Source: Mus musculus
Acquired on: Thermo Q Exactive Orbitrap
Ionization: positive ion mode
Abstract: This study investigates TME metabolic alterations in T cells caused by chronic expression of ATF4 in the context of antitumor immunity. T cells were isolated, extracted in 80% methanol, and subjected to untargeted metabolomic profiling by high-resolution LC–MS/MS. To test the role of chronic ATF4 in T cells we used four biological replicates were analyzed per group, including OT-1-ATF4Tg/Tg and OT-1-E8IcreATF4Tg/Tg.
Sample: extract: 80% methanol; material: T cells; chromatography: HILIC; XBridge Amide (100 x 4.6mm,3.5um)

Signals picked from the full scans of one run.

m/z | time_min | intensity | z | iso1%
174.1122 | 6.61 | 8.5e4 | - | -
871.0751 | 6.61 | 6.5e4 | - | -
817.0738 | 6.61 | 5.8e4 | - | -
870.0758 | 6.61 | 5.2e4 | - | -
183.0762 | 6.61 | 4.9e4 | - | -
211.1074 | 6.61 | 4.7e4 | - | -
609.0551 | 6.61 | 4.4e4 | - | -
166.0788 | 6.61 | 3.8e4 | - | -
201.1231 | 6.61 | 3.3e4 | - | -
241.1542 | 6.61 | 3.3e4 | - | -
220.1328 | 6.61 | 3.0e4 | - | -
91.9663 | 6.61 | 3.0e4 | - | -
243.1699 | 6.61 | 2.3e4 | - | -
286.1757 | 6.61 | 1.9e4 | - | -
173.1283 | 6.64 | 3.8e5 | 1 | 10
142.1589 | 6.64 | 1.2e5 | - | -
234.1484 | 6.64 | 1.1e5 | - | -
872.0731 | 6.64 | 1.1e5 | - | -
283.0494 | 6.64 | 9.0e4 | - | -
821.0682 | 6.64 | 8.0e4 | - | -
161.0918 | 6.64 | 7.6e4 | - | -
244.1904 | 6.64 | 5.7e4 | - | -
660.0622 | 6.64 | 5.4e4 | - | -
231.1124 | 6.64 | 4.9e4 | - | -
215.1025 | 6.64 | 4.2e4 | - | -
419.5517 | 6.64 | 4.2e4 | - | -
418.5532 | 6.64 | 3.7e4 | - | -
132.1135 | 6.64 | 3.0e4 | - | -
232.0434 | 6.64 | 2.4e4 | - | -
874.5693 | 6.64 | 2.2e4 | - | -
241.1180 | 6.64 | 2.2e4 | - | -
713.1160 | 6.64 | 2.1e4 | - | -
230.0463 | 6.64 | 1.8e4 | - | -
553.0584 | 6.67 | 1.9e5 | - | -
497.0591 | 6.67 | 1.2e5 | - | -
605.0624 | 6.67 | 8.7e4 | - | -
185.0919 | 6.67 | 8.5e4 | - | -
207.1125 | 6.67 | 8.0e4 | - | -
395.0468 | 6.67 | 4.3e4 | - | -
71.0371 | 6.67 | 3.1e4 | - | -
159.0763 | 6.67 | 2.3e4 | - | -
206.0921 | 6.67 | 2.3e4 | - | -
664.0559 | 6.67 | 2.2e4 | - | -
168.9604 | 6.67 | 1.9e4 | - | -
223.1439 | 6.67 | 1.7e4 | - | -
338.0496 | 6.69 | 4.0e5 | - | -
707.0738 | 6.69 | 3.8e5 | - | -
340.0466 | 6.69 | 3.2e5 | - | -
721.0532 | 6.69 | 2.2e5 | - | -
336.0526 | 6.69 | 2.0e5 | - | -
181.0374 | 6.69 | 2.0e5 | - | -
552.0600 | 6.69 | 1.9e5 | - | -
444.0560 | 6.69 | 1.6e5 | 1 | 26
554.0563 | 6.69 | 1.6e5 | - | -
285.0465 | 6.69 | 1.6e5 | - | -
499.0562 | 6.69 | 1.6e5 | - | -
79.2286 | 6.69 | 1.5e5 | - | -
448.0503 | 6.69 | 1.4e5 | - | -
79.0067 | 6.69 | 1.3e5 | - | -
342.0437 | 6.69 | 1.3e5 | - | -
874.0708 | 6.69 | 1.2e5 | - | -
79.4505 | 6.69 | 1.2e5 | - | -
551.0615 | 6.69 | 1.1e5 | - | -
607.0591 | 6.69 | 1.1e5 | 1 | 58
555.0544 | 6.69 | 1.0e5 | 1 | 53
501.0531 | 6.69 | 1.0e5 | - | -
550.0624 | 6.69 | 9.4e4 | - | -
606.0612 | 6.69 | 9.1e4 | - | -
287.0436 | 6.69 | 9.1e4 | - | -
79.2273 | 6.69 | 8.4e4 | - | -
819.0710 | 6.69 | 8.3e4 | - | -
393.0497 | 6.69 | 7.7e4 | - | -
735.9915 | 6.69 | 7.5e4 | - | -
391.0529 | 6.69 | 7.2e4 | - | -
79.0054 | 6.69 | 7.0e4 | - | -
604.0639 | 6.69 | 6.5e4 | - | -
79.4491 | 6.69 | 6.5e4 | - | -
442.0590 | 6.69 | 6.2e4 | - | -
79.6724 | 6.69 | 6.1e4 | - | -
603.0651 | 6.69 | 5.6e4 | - | -
658.0646 | 6.69 | 5.5e4 | - | -
339.0477 | 6.69 | 5.5e4 | - | -
723.0501 | 6.69 | 5.1e4 | - | -
78.7848 | 6.69 | 4.8e4 | - | -
450.0475 | 6.69 | 4.8e4 | - | -
503.0497 | 6.69 | 4.7e4 | - | -
289.0406 | 6.69 | 4.7e4 | - | -
197.0919 | 6.69 | 4.4e4 | - | -
217.1180 | 6.69 | 4.4e4 | - | -
495.0619 | 6.69 | 3.7e4 | - | -
662.0575 | 6.69 | 3.4e4 | - | -
219.1335 | 6.69 | 3.4e4 | - | -
344.0407 | 6.69 | 3.3e4 | - | -
88.0635 | 6.69 | 3.3e4 | - | -
79.6710 | 6.69 | 3.2e4 | - | -
389.0555 | 6.69 | 3.0e4 | - | -
78.7837 | 6.69 | 2.5e4 | - | -
167.0371 | 6.69 | 2.4e4 | - | -
188.0915 | 6.69 | 2.3e4 | - | -
715.1260 | 6.69 | 2.3e4 | - | -
712.5645 | 6.69 | 2.2e4 | - | -
237.1231 | 6.69 | 2.2e4 | - | -
270.1445 | 6.69 | 2.1e4 | - | -
205.1180 | 6.69 | 2.1e4 | - | -
183.0345 | 6.69 | 1.9e4 | - | -
229.1543 | 6.72 | 3.7e5 | 1 | 13
144.0653 | 6.72 | 2.4e5 | 1 | 8
171.0762 | 6.72 | 1.7e5 | - | -
231.1699 | 6.72 | 1.2e5 | - | -
243.1336 | 6.72 | 9.1e4 | - | -
158.0809 | 6.72 | 8.3e4 | - | -
731.9974 | 6.72 | 8.3e4 | - | -
257.1492 | 6.72 | 8.0e4 | - | -
227.1023 | 6.72 | 7.2e4 | - | -
160.0966 | 6.72 | 6.6e4 | - | -
231.1334 | 6.72 | 6.1e4 | - | -
823.0656 | 6.72 | 5.9e4 | - | -
178.0608 | 6.72 | 5.7e4 | - | -
209.9870 | 6.72 | 5.0e4 | - | -
737.9887 | 6.72 | 4.8e4 | - | -
217.1544 | 6.72 | 4.3e4 | - | -
227.0811 | 6.72 | 4.1e4 | - | -
157.0605 | 6.72 | 4.1e4 | - | -
164.0452 | 6.72 | 4.0e4 | - | -
201.0867 | 6.72 | 4.0e4 | - | -
261.1231 | 6.72 | 3.7e4 | - | -
191.1024 | 6.72 | 3.4e4 | - | -
233.1491 | 6.72 | 3.4e4 | - | -
213.0866 | 6.72 | 3.3e4 | - | -
656.0680 | 6.72 | 3.2e4 | - | -
257.1856 | 6.72 | 3.1e4 | - | -
169.0606 | 6.72 | 3.0e4 | - | -
815.0765 | 6.72 | 3.0e4 | - | -
255.1699 | 6.72 | 2.7e4 | - | -
208.0966 | 6.72 | 2.5e4 | - | -
239.1387 | 6.72 | 2.4e4 | - | -
328.2226 | 6.72 | 2.2e4 | - | -
326.2070 | 6.72 | 2.2e4 | - | -
208.0636 | 6.72 | 2.2e4 | - | -
199.9697 | 6.72 | 2.0e4 | - | -
187.0963 | 6.72 | 2.0e4 | - | -
178.0860 | 6.72 | 1.8e4 | - | -
235.1520 | 6.72 | 1.8e4 | - | -
187.1439 | 6.72 | 1.6e4 | - | -
203.1387 | 6.75 | 1.3e5 | - | -
229.1180 | 6.75 | 8.9e4 | - | -
733.9942 | 6.75 | 8.8e4 | - | -
225.1230 | 6.75 | 5.3e4 | - | -
271.1649 | 6.75 | 4.4e4 | - | -
144.9818 | 6.75 | 3.4e4 | - | -
245.1492 | 6.75 | 2.9e4 | - | -
146.9802 | 6.75 | 2.5e4 | - | -
200.0073 | 6.75 | 2.5e4 | - | -
216.1225 | 6.75 | 2.4e4 | - | -
259.1650 | 6.75 | 2.3e4 | - | -
228.1421 | 6.75 | 2.3e4 | - | -
312.1912 | 6.75 | 2.2e4 | - | -
314.2068 | 6.75 | 2.1e4 | - | -
324.1910 | 6.75 | 2.1e4 | - | -
223.1074 | 6.75 | 2.1e4 | - | -
159.0996 | 6.75 | 2.0e4 | - | -
128.0705 | 6.78 | 4.4e5 | - | -
124.0392 | 6.78 | 2.7e5 | - | -
189.1231 | 6.78 | 1.8e5 | - | -
113.0344 | 6.78 | 5.2e4 | - | -
220.1078 | 6.78 | 4.2e4 | - | -
263.1387 | 6.78 | 3.6e4 | - | -
213.0655 | 6.78 | 3.5e4 | - | -
146.0268 | 6.78 | 3.4e4 | - | -
189.0868 | 6.78 | 2.4e4 | - | -
118.0498 | 6.78 | 2.2e4 | - | -
218.1209 | 6.78 | 1.7e4 | - | -
144.0804 | 6.78 | 1.7e4 | - | -
104.0528 | 6.78 | 1.6e4 | - | -
177.1020 | 6.78 | 1.6e4 | - | -
140.0702 | 6.81 | 2.3e4 | - | -
150.1275 | 6.84 | 1.3e5 | - | -
162.1123 | 6.84 | 4.2e4 | - | -
174.0548 | 6.84 | 2.1e4 | - | -
139.1227 | 6.87 | 1.2e5 | - | -
118.0827 | 6.90 | 4.1e4 | - | -
222.0047 | 6.90 | 3.3e4 | - | -
230.9161 | 6.90 | 2.4e4 | - | -
365.3082 | 6.90 | 1.9e4 | - | -
196.1077 | 6.90 | 1.8e4 | - | -
136.9399 | 6.92 | 4.7e5 | - | -
120.9661 | 6.92 | 2.9e5 | - | -
104.9923 | 6.92 | 1.3e5 | - | -
141.9988 | 6.92 | 5.7e4 | - | -
146.0185 | 6.92 | 5.4e4 | - | -
237.9784 | 6.92 | 3.7e4 | - | -
195.9768 | 6.92 | 2.5e4 | - | -
168.1468 | 6.92 | 2.5e4 | - | -
96.9217 | 6.95 | 1.9e5 | - | -
98.9186 | 6.95 | 5.8e4 | - | -
118.0817 | 6.95 | 5.2e4 | - | -
132.1136 | 6.95 | 2.9e4 | - | -
319.1354 | 6.95 | 1.8e4 | - | -
132.0970 | 6.98 | 2.2e5 | - | -
393.1723 | 6.98 | 1.2e5 | 1 | 22
